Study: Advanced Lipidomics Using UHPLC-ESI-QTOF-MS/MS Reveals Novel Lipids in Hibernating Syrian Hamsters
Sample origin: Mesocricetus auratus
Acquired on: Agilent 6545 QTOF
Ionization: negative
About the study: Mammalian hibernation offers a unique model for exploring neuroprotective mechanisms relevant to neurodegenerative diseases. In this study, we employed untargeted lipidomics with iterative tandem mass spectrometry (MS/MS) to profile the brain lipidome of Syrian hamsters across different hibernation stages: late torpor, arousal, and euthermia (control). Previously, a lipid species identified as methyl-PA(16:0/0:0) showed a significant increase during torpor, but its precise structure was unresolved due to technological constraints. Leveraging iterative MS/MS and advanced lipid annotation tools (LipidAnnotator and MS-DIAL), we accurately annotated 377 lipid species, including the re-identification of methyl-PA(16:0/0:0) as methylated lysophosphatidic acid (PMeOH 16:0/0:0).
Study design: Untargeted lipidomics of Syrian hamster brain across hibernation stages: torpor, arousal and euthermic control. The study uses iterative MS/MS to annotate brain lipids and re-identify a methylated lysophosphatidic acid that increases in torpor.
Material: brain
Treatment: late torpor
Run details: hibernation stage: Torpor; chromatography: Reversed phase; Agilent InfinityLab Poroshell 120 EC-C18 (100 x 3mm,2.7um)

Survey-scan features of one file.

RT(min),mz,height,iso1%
11.77,863.660,1.4e3,-
11.77,710.322,1.4e3,-
11.77,889.678,1.2e3,-
11.77,876.561,1.2e3,-
11.77,792.326,1.2e3,-
11.77,958.567,1.1e3,-
11.77,1000.540,1.0e3,-
11.77,897.591,1.0e3,-
11.77,1230.577,7.5e2,-
11.78,904.654,3.9e3,63
11.78,819.576,3.0e3,-
11.78,685.496,2.1e3,38
11.78,1188.588,1.9e3,74
11.78,134.894,1.5e3,-
11.78,649.587,1.1e3,-
11.78,240.968,1.0e3,-
11.78,808.585,8.3e2,-
11.79,325.310,2.3e3,-
11.79,457.275,2.1e3,-
11.79,759.498,1.1e3,-
11.79,884.578,1.1e3,-
11.79,327.182,8.6e2,-
11.80,439.378,3.5e3,-
11.80,667.562,2.6e3,-
11.80,970.718,2.4e3,62
11.80,784.547,2.0e3,-
11.80,868.685,2.0e3,-
11.80,447.269,1.7e3,-
11.80,640.545,1.1e3,-
11.80,461.334,9.5e2,-
11.80,868.000,7.9e2,-
11.81,165.040,3.7e3,-
11.81,869.636,2.5e3,-
11.81,456.280,1.7e3,-
11.81,149.009,1.6e3,-
11.81,288.029,9.5e2,-
11.81,205.159,9.4e2,-
11.82,848.638,4.5e3,-
11.82,690.602,4.0e3,48
11.82,928.670,3.6e3,47
